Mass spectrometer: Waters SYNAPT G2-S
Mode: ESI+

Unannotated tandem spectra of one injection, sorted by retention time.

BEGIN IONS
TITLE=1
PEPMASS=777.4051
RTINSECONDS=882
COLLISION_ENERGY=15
110.0702 54
129.1015 51
136.0765 77
257.1346 48
311.2340 45
474.2129 49
582.2615 56
613.7142 43
634.9344 46
643.4436 50
646.5350 66
651.6648 61
659.3729 44
712.6642 49
717.2750 53
718.5980 53
730.0795 42
735.0331 60
736.1868 43
738.2103 100
758.7951 44
775.3864 60
END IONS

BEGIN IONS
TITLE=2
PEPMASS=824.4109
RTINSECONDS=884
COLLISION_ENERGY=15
110.0711 71
129.1025 96
561.2936 55
642.3285 56
666.6469 57
734.2080 59
745.2201 60
760.8271 54
765.3839 71
767.0550 100
776.9873 71
782.0844 67
792.7607 64
793.6330 66
803.3900 52
805.2350 54
806.1932 72
820.3712 53
821.3654 65
821.4149 81
822.5374 57
822.8425 58
END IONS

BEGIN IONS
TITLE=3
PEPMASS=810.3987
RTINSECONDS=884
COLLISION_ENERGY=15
107.8673 71
110.0714 100
120.0805 66
129.1022 88
155.0806 37
720.1848 68
720.4553 58
721.7000 45
742.0634 35
760.4112 37
762.3965 50
764.9424 53
765.9694 42
772.4409 40
773.7401 50
780.1118 52
783.9194 41
788.0215 41
791.4404 100
793.2743 55
797.2775 36
804.4576 85
END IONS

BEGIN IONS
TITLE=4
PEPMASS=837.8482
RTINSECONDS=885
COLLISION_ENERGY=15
110.0707 94
129.1028 49
428.0164 44
721.1522 56
743.0777 41
745.0377 48
755.2088 59
763.3853 46
772.5696 41
773.3927 43
779.9110 79
792.9838 43
799.4808 64
818.7246 68
823.5090 43
825.1785 67
826.7239 75
827.0570 65
827.1990 62
830.4668 100
831.6091 41
835.9491 52
END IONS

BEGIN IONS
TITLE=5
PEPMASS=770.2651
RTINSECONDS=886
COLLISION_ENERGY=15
110.0697 59
129.1013 48
136.0828 50
201.1221 37
226.1198 100
242.2928 44
579.6824 53
631.5636 43
646.9225 40
653.5282 48
681.3560 46
708.3647 69
714.3451 54
720.7850 83
728.3962 44
752.1886 37
753.0599 38
754.5357 44
754.8893 40
766.6263 41
767.9754 40
768.6176 50
END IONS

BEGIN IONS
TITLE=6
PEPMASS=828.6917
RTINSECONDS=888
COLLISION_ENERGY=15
110.0701 52
120.0815 88
129.1003 52
129.1045 65
136.0763 52
257.2295 47
257.8311 46
355.0684 58
644.3388 46
644.8456 62
737.2910 50
745.6113 49
750.3999 47
756.8480 52
773.3688 45
782.6381 44
783.9107 62
813.2879 52
817.1432 72
818.2494 53
827.0568 52
827.1814 100
END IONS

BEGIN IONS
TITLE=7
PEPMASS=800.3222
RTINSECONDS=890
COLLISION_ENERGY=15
110.0717 60
120.0806 94
129.1019 86
159.0928 78
183.1506 73
201.1234 53
615.9959 80
623.7770 53
695.3409 54
700.1402 71
705.7319 66
708.7208 52
713.5685 51
718.5410 67
739.3326 61
755.3873 61
759.3845 59
766.8507 100
781.8779 63
790.5118 55
792.9865 53
794.2397 87
END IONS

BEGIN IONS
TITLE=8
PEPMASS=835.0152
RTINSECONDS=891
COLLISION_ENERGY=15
130.1043 39
147.0673 70
221.0796 42
221.0870 69
240.1389 37
281.0488 92
281.0562 48
282.0545 35
355.0697 100
356.0718 71
357.0665 49
713.4692 46
743.1115 37
756.1365 51
757.8468 35
771.7316 38
774.4032 39
782.0506 41
787.6432 37
795.4039 33
818.1332 35
826.2535 35
END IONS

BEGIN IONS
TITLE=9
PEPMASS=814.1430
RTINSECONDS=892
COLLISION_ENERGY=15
100.9255 39
120.0813 59
129.1001 54
129.1040 100
136.0764 36
163.1326 30
196.9289 34
644.3435 39
645.3551 31
686.3818 34
720.3937 42
745.8904 29
764.6489 36
764.8048 32
765.0951 39
768.0767 37
772.9444 35
773.0800 29
776.7238 29
779.9310 35
790.8683 38
793.3370 37
END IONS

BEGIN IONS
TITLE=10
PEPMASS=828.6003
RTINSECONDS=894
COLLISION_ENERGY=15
120.0806 58
129.1016 100
136.0748 53
281.0540 26
331.1605 27
355.0641 27
644.3401 41
644.3527 36
644.8514 41
736.8993 28
763.2833 28
764.6592 53
764.7988 32
764.8122 29
764.9340 33
808.1697 28
820.0573 24
820.2504 56
822.5811 39
822.8699 29
823.7634 26
828.5884 31
END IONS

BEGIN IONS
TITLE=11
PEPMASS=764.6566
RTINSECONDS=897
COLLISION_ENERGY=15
110.0703 100
120.0827 56
129.1035 87
136.0791 35
169.0971 32
450.2526 38
451.2195 38
623.6955 32
656.0272 40
697.9560 64
705.3259 30
710.3611 32
715.3346 77
724.5641 33
728.3683 31
731.0929 59
736.6887 37
742.8290 42
748.8680 42
752.6935 81
759.2615 46
762.8443 34
END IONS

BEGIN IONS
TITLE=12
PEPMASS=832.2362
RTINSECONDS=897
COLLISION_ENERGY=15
129.1018 16
147.0655 17
207.0309 15
221.0841 63
266.9984 42
281.0507 84
282.0483 10
326.9664 15
341.0176 27
355.0678 100
356.0671 28
356.0739 11
357.0699 14
400.9816 19
415.0337 13
773.2781 10
774.7800 9
787.6739 9
805.0121 12
806.6934 12
827.8991 9
830.3324 9
END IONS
